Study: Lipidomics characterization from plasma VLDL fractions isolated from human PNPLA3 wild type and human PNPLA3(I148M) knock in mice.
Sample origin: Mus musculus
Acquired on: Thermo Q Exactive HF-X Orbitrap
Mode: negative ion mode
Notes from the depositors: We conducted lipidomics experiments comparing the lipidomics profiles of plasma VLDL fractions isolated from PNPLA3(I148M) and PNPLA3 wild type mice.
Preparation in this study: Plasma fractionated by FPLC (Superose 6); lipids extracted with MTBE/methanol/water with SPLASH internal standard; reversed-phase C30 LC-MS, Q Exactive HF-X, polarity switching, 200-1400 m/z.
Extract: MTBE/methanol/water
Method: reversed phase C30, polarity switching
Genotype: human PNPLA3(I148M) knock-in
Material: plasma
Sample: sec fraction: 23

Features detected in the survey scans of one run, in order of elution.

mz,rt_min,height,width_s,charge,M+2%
864.583,13.19,9.9e4,14,-,-
460.892,13.19,8.3e4,17,-,-
584.841,13.19,7.4e4,10,-,-
494.853,13.19,6.8e4,12,-,-
212.965,13.19,5.5e4,12,-,-
607.853,13.19,5.3e4,7,-,-
511.474,13.19,5.0e4,14,-,-
344.091,13.21,1.1e5,27,-,-
844.949,13.21,1.1e5,16,-,-
927.564,13.21,1.0e5,14,1,-
290.120,13.21,9.7e4,26,-,-
522.911,13.21,9.3e4,11,-,-
506.873,13.21,8.3e4,12,-,-
472.911,13.21,8.2e4,19,-,-
294.179,13.21,7.9e4,10,-,-
301.115,13.21,7.5e4,11,-,-
548.948,13.21,7.3e4,26,-,-
504.879,13.21,7.1e4,11,-,-
427.972,13.22,1.2e5,8,-,-
801.618,13.22,1.0e5,12,-,-
540.924,13.22,1.0e5,23,-,-
486.952,13.22,8.8e4,12,-,-
798.012,13.22,8.1e4,3,-,-
285.909,13.22,7.7e4,22,-,-
588.836,13.22,7.6e4,14,-,-
301.077,13.22,7.3e4,8,-,-
636.878,13.22,6.9e4,4,-,-
455.411,13.24,1.3e5,15,-,-
458.895,13.24,1.2e5,11,-,-
453.432,13.24,9.7e4,108,-,-
325.184,13.24,8.7e4,7,-,-
230.041,13.24,8.5e4,76,-,-
244.107,13.24,6.8e4,11,-,-
554.939,13.24,6.7e4,22,-,-
658.820,13.24,6.7e4,11,-,-
573.892,13.24,6.5e4,14,-,-
481.464,13.24,6.1e4,12,-,-
456.961,13.24,4.9e4,9,-,-
793.631,13.25,1.7e5,15,1,-
472.936,13.25,1.6e5,11,-,-
538.927,13.25,1.5e5,41,-,-
357.078,13.25,1.1e5,8,-,-
772.959,13.25,9.4e4,16,-,-
576.883,13.25,9.1e4,67,-,-
527.467,13.25,8.8e4,18,-,-
385.135,13.25,8.5e4,16,-,-
499.436,13.25,8.0e4,20,-,-
232.932,13.25,7.7e4,29,-,-
314.109,13.25,6.1e4,11,-,-
356.979,13.25,6.0e4,18,-,-
795.593,13.25,5.5e4,8,-,-
228.982,13.25,5.2e4,10,-,-
540.836,13.25,5.0e4,8,-,-
853.581,13.27,9.7e4,12,-,-
357.227,13.27,6.8e4,7,-,-
790.561,13.27,6.6e4,9,-,-
414.125,13.28,1.4e5,20,-,-
249.964,13.28,1.3e5,13,-,-
701.586,13.28,8.8e4,28,-,-
329.158,13.28,8.0e4,18,-,-
836.582,13.30,8.0e4,6,-,-
428.102,13.30,7.1e4,15,-,-
229.109,13.30,5.7e4,20,-,-
303.914,13.31,1.2e5,23,-,-
397.369,13.31,9.7e4,20,-,-
247.795,13.31,7.3e4,9,-,-
249.009,13.33,2.0e5,10,-,-
249.023,13.33,1.7e5,24,-,-
372.127,13.33,9.8e4,30,-,-
634.881,13.33,8.9e4,59,-,-
854.592,13.34,1.4e5,15,-,-
248.730,13.34,1.3e5,18,-,-
311.169,13.34,8.5e4,6,-,-
342.054,13.34,7.9e4,8,-,-
248.928,13.36,7.6e4,7,-,-
810.568,13.37,7.4e4,13,-,-
414.985,13.37,5.3e4,7,-,-
248.937,13.39,1.6e5,4,-,-
249.964,13.39,1.3e5,8,-,-
735.583,13.39,8.5e4,29,-,-
861.552,13.40,8.4e4,6,-,-
304.914,13.42,8.1e4,17,-,-
248.829,13.44,1.0e5,21,-,-
301.527,13.44,6.3e4,14,-,-
840.578,13.46,1.6e5,12,1,-
231.048,13.46,6.8e4,16,-,-
253.089,13.46,5.5e4,8,-,-
224.933,13.47,1.2e5,20,-,-
237.076,13.47,8.1e4,76,-,-
756.946,13.47,7.9e4,15,-,-
358.086,13.47,7.7e4,22,-,-
231.110,13.47,6.6e4,11,-,-
743.595,13.47,4.9e4,7,-,-
249.964,13.49,1.5e5,6,-,-
384.948,13.49,9.1e4,46,-,-
245.989,13.49,6.9e4,32,-,-
793.631,13.49,6.8e4,6,-,-
314.909,13.50,7.4e4,7,-,-
737.579,13.50,4.9e4,6,-,-
708.547,13.52,1.5e5,7,-,-
290.120,13.52,9.4e4,18,-,-
228.905,13.52,6.8e4,34,-,-
582.882,13.52,6.4e4,15,-,-
337.906,13.53,2.0e5,135,-,-
777.542,13.53,1.1e5,5,-,-
840.947,13.53,6.6e4,19,-,-
514.922,13.53,5.4e4,12,-,-
514.894,13.56,1.1e5,23,-,-
719.588,13.56,6.1e4,14,-,-
235.919,13.58,7.5e4,21,-,-
748.531,13.59,1.6e5,9,-,-
350.868,13.59,1.0e5,48,-,-
288.937,13.59,7.8e4,9,-,-
372.127,13.59,7.6e4,11,-,-
540.924,13.61,6.1e4,10,-,-
292.090,13.61,5.6e4,16,-,-
573.891,13.62,5.0e4,6,-,-
294.954,13.64,9.9e4,35,-,-
540.858,13.64,8.7e4,7,-,-
259.936,13.64,7.9e4,4,-,-
471.942,13.64,5.1e4,6,-,-
353.955,13.65,7.2e4,26,-,-
399.960,13.65,6.1e4,5,-,-
212.965,13.67,6.3e4,34,-,-
248.828,13.70,9.2e4,11,-,-
304.914,13.70,8.2e4,18,-,-
371.902,13.70,7.0e4,15,-,-
414.125,13.70,6.3e4,6,-,-
248.938,13.71,1.6e5,7,-,-
688.958,13.71,1.0e5,16,-,-
209.154,13.71,8.7e4,8,-,-
219.098,13.71,5.6e4,19,-,-
616.870,13.73,5.4e4,7,-,-
722.514,13.74,1.5e5,8,1,-
702.509,13.74,9.3e4,11,-,-
346.997,13.74,7.1e4,40,-,-
202.918,13.74,7.0e4,31,-,-
638.814,13.74,5.6e4,15,-,-
248.933,13.74,5.3e4,7,-,-
242.177,13.75,1.1e5,150,-,-
562.875,13.75,7.8e4,34,-,-
854.592,13.77,6.8e4,9,-,-
793.630,13.77,6.3e4,11,-,-
838.598,13.80,1.0e5,14,-,-
247.794,13.80,9.0e4,17,-,-
825.635,13.80,7.3e4,13,-,-
812.582,13.81,1.2e5,15,-,-
249.214,13.81,7.2e4,4,-,-
311.169,13.81,6.9e4,24,-,-
534.932,13.81,6.4e4,13,-,-
757.648,13.83,1.8e5,14,-,-
248.937,13.83,1.6e5,9,-,-
250.160,13.83,8.7e4,48,-,-
887.566,13.83,8.4e4,7,-,-
278.111,13.83,8.2e4,18,-,-
440.890,13.83,5.3e4,5,-,-
690.955,13.83,5.2e4,8,-,-
540.858,13.84,1.1e5,13,-,-
658.820,13.84,8.5e4,25,-,-
249.964,13.86,1.2e5,7,-,-
403.093,13.86,1.1e5,8,-,-
353.955,13.86,9.2e4,31,-,-
758.651,13.87,9.9e4,9,-,-
762.603,13.87,6.9e4,6,-,-
719.587,13.87,5.8e4,4,-,-
219.098,13.87,5.7e4,10,-,-
224.929,13.90,1.4e5,33,-,-
249.964,13.90,1.2e5,5,-,-
237.076,13.90,1.1e5,27,-,-
245.989,13.90,6.4e4,6,-,-
500.906,13.92,6.3e4,6,-,-
249.010,13.93,1.4e5,17,-,-
203.060,13.93,6.7e4,8,-,-
946.581,13.95,1.1e5,10,-,-
285.909,13.96,1.2e5,18,-,-
232.932,13.96,1.2e5,13,-,-
371.902,13.96,9.5e4,12,-,-
317.965,13.96,6.6e4,6,-,-
492.856,13.96,5.5e4,17,-,-
249.120,13.98,9.6e4,14,-,-
216.118,13.99,6.5e4,22,-,-
788.582,13.99,6.4e4,9,-,-
642.808,14.01,7.7e4,44,-,-
947.584,14.01,6.9e4,10,-,-
472.936,14.01,6.7e4,31,-,-
385.135,14.01,6.2e4,17,-,-
236.106,14.01,6.0e4,10,-,-
311.169,14.02,1.1e5,20,-,-
652.829,14.02,1.1e5,83,-,-
218.078,14.02,7.3e4,10,-,-
224.927,14.04,1.1e5,6,-,-
262.990,14.04,7.7e4,75,-,-
427.972,14.05,6.4e4,9,-,-
317.097,14.07,1.3e5,20,-,-
534.932,14.07,6.8e4,16,-,-
508.894,14.07,6.3e4,12,-,-
367.135,14.08,1.8e5,15,-,-
249.964,14.08,1.4e5,12,-,-
940.553,14.10,1.2e5,12,1,-
358.087,14.10,7.7e4,15,-,-
288.936,14.10,6.7e4,11,-,-
278.111,14.12,8.9e4,24,-,-
428.102,14.12,8.3e4,8,-,-
455.411,14.12,7.7e4,40,-,-
1008.540,14.12,5.5e4,8,-,-
230.098,14.13,6.8e4,9,-,-
209.154,14.13,6.5e4,31,-,-
201.149,14.13,6.3e4,12,-,-
386.130,14.14,1.2e5,17,-,-
280.090,14.14,1.1e5,32,-,-
485.162,14.14,7.4e4,8,-,-
201.145,14.14,7.1e4,8,-,-
453.136,14.14,7.1e4,5,-,-
203.060,14.14,6.6e4,17,-,-
482.958,14.16,1.0e5,20,-,-
411.385,14.16,8.2e4,48,-,-
247.795,14.16,6.8e4,15,-,-
315.104,14.16,6.8e4,10,-,-
250.161,14.16,6.6e4,10,-,-
505.904,14.17,5.1e4,8,-,-
225.897,14.19,1.0e5,10,-,-
457.167,14.20,7.5e4,44,-,-
586.838,14.20,5.9e4,9,-,-
235.919,14.20,5.7e4,19,-,-
588.836,14.20,5.5e4,7,-,-
224.929,14.22,1.3e5,22,-,-
230.041,14.22,8.5e4,68,-,-
232.932,14.23,6.8e4,11,-,-
827.630,14.26,8.6e4,7,-,-
262.990,14.26,6.8e4,12,-,-
325.185,14.28,9.1e4,46,-,-
247.983,14.28,6.0e4,8,-,-
311.048,14.28,5.7e4,10,-,-
439.889,14.28,5.1e4,6,-,-
229.107,14.28,4.9e4,10,-,-
249.214,14.29,9.1e4,12,-,-
735.583,14.31,7.7e4,9,-,-
602.854,14.31,6.9e4,41,-,-
772.959,14.31,5.8e4,5,-,-
249.964,14.32,1.6e5,18,-,-
590.898,14.32,8.7e4,20,-,-
472.913,14.32,6.8e4,4,-,-
301.525,14.32,6.2e4,17,-,-
990.568,14.33,8.1e4,7,-,-
344.091,14.33,6.8e4,31,-,-
398.887,14.33,6.2e4,11,-,-
486.952,14.33,5.7e4,11,-,-
249.114,14.33,4.9e4,3,-,-
213.649,14.35,7.7e4,9,-,-
290.119,14.36,1.1e5,53,-,-
658.820,14.36,5.8e4,5,-,-
624.859,14.38,1.1e5,49,-,-
511.474,14.38,7.4e4,40,-,-
213.654,14.38,6.3e4,4,-,-
586.839,14.38,6.2e4,6,-,-
634.882,14.38,5.2e4,15,-,-
507.208,14.39,1.3e5,70,-,-
315.082,14.39,8.3e4,80,-,-
357.153,14.39,7.7e4,21,-,-
499.436,14.39,5.7e4,18,-,-
581.527,14.41,8.6e4,9,-,-
385.135,14.41,7.0e4,26,-,-
506.872,14.41,5.9e4,4,-,-
243.060,14.42,1.2e5,26,-,-
224.932,14.42,1.1e5,13,-,-
924.587,14.42,8.8e4,8,-,-
840.947,14.42,8.2e4,31,-,-
500.907,14.42,7.8e4,52,-,-
542.854,14.42,5.4e4,23,-,-
881.612,14.44,7.6e4,18,-,-
384.949,14.44,6.4e4,10,-,-
550.945,14.45,1.1e5,32,-,-
735.583,14.45,9.9e4,25,-,-
456.898,14.45,7.8e4,23,-,-
649.515,14.45,7.4e4,12,-,-
1018.843,14.47,1.7e5,9,-,-
227.028,14.47,8.8e4,7,-,-
342.054,14.48,8.8e4,21,-,-
248.829,14.49,1.0e5,42,-,-
690.956,14.49,6.9e4,17,-,-
1044.858,14.51,1.5e5,7,1,-
396.892,14.51,1.4e5,50,-,-
288.936,14.51,7.2e4,7,-,-
1110.880,14.51,7.2e4,8,-,-
236.930,14.52,1.3e5,24,-,-
232.932,14.52,1.0e5,15,-,-
1019.841,14.52,1.0e5,8,-,-
1075.888,14.52,8.5e4,6,-,-
576.883,14.52,7.3e4,6,-,-
262.990,14.52,7.2e4,23,-,-
313.047,14.52,6.2e4,22,-,-
844.949,14.52,5.4e4,10,-,-
325.185,14.54,9.0e4,30,-,-
346.997,14.54,8.4e4,30,-,-
492.857,14.54,7.3e4,9,-,-
294.180,14.54,5.6e4,6,-,-
588.836,14.55,7.2e4,12,-,-
331.113,14.55,7.2e4,6,-,-
398.887,14.55,5.1e4,5,-,-
357.153,14.57,7.8e4,8,-,-
427.157,14.57,7.2e4,50,-,-
1076.892,14.57,7.2e4,6,-,-
966.568,14.58,1.3e5,9,-,-
386.130,14.58,1.0e5,20,-,-
209.154,14.58,7.6e4,17,-,-
731.624,14.58,7.1e4,24,-,-
555.499,14.58,5.7e4,8,-,-
527.467,14.60,9.7e4,9,-,-
253.145,14.60,9.1e4,52,-,-
466.945,14.60,9.0e4,27,-,-
514.922,14.60,9.0e4,26,-,-
399.150,14.60,8.6e4,11,-,-
1034.556,14.60,8.4e4,9,-,-
219.098,14.60,8.4e4,43,-,-
640.810,14.60,8.3e4,51,-,-
542.855,14.60,6.3e4,9,-,-
508.894,14.60,5.2e4,10,-,-
414.125,14.61,1.1e5,21,-,-
534.932,14.61,8.5e4,26,-,-
793.630,14.61,7.7e4,28,-,-
228.905,14.61,6.9e4,8,-,-
770.572,14.61,6.9e4,4,-,-
207.654,14.61,6.6e4,10,-,-
576.883,14.61,6.4e4,18,-,-
820.565,14.61,6.0e4,8,-,-
400.109,14.61,5.4e4,21,-,-
314.109,14.63,8.6e4,14,-,-
967.572,14.63,6.3e4,6,-,-
207.899,14.63,6.2e4,5,-,-
390.871,14.63,5.7e4,6,-,-
208.073,14.64,8.7e4,34,-,-
329.158,14.64,6.9e4,18,-,-
571.894,14.64,5.0e4,12,-,-
458.895,14.65,9.6e4,35,-,-
248.827,14.65,8.9e4,5,-,-
350.868,14.65,7.3e4,9,-,-
207.648,14.65,7.0e4,11,-,-
913.606,14.65,6.5e4,4,-,-
393.944,14.65,5.2e4,14,-,-
230.097,14.65,5.0e4,12,-,-
443.152,14.67,1.2e5,13,-,-
301.115,14.67,8.2e4,18,-,-
218.078,14.67,7.1e4,31,-,-
506.872,14.67,5.0e4,16,-,-
288.937,14.69,9.1e4,17,-,-
632.883,14.69,6.7e4,8,-,-
582.883,14.69,6.0e4,23,-,-
485.162,14.69,5.9e4,9,-,-
590.898,14.70,8.3e4,23,-,-
342.053,14.70,6.3e4,9,-,-
239.903,14.70,6.2e4,25,-,-
229.108,14.70,5.3e4,6,-,-
429.136,14.72,6.5e4,3,-,-
638.813,14.72,5.6e4,9,-,-
610.843,14.73,9.8e4,58,-,-
249.117,14.73,9.6e4,18,-,-
292.090,14.73,7.0e4,13,-,-
355.124,14.73,5.5e4,9,-,-
224.932,14.74,1.2e5,17,-,-
358.087,14.74,7.3e4,17,-,-
341.109,14.74,6.9e4,9,-,-
249.964,14.76,1.3e5,12,-,-
362.942,14.77,8.6e4,50,-,-
840.946,14.79,8.7e4,21,-,-
350.868,14.79,6.9e4,6,-,-
556.872,14.79,5.7e4,6,-,-
245.989,14.80,6.8e4,10,-,-
719.587,14.80,6.0e4,5,-,-
237.076,14.82,9.8e4,68,-,-
552.943,14.82,9.4e4,73,-,-
212.965,14.82,8.4e4,5,-,-
248.730,14.83,1.3e5,46,-,-
455.411,14.83,6.1e4,6,-,-
616.870,14.85,9.6e4,58,-,-
472.936,14.85,7.5e4,6,-,-
602.853,14.85,5.2e4,9,-,-
588.836,14.89,7.4e4,5,-,-
249.214,14.89,7.3e4,10,-,-
371.902,14.91,7.4e4,39,-,-
534.932,14.91,6.6e4,6,-,-
378.919,14.92,1.9e5,80,-,-
249.120,14.92,8.8e4,11,-,-
709.648,14.94,9.1e4,29,-,-
229.108,14.94,5.6e4,10,-,-
249.964,14.95,1.5e5,13,-,-
224.926,14.95,1.3e5,19,-,-
238.008,14.95,1.0e5,5,-,-
355.087,14.95,8.3e4,11,-,-
253.089,14.95,5.1e4,11,-,-
312.911,14.97,9.6e4,12,-,-
484.955,14.97,9.2e4,51,-,-
247.983,14.97,8.4e4,29,-,-
203.060,14.97,7.4e4,12,-,-
248.830,14.98,9.9e4,50,-,-
550.945,14.98,7.8e4,12,-,-
227.028,14.98,7.0e4,55,-,-
357.153,14.98,6.3e4,8,-,-
247.795,15.00,9.1e4,39,-,-
248.933,15.00,8.2e4,5,-,-
262.990,15.00,8.1e4,9,-,-
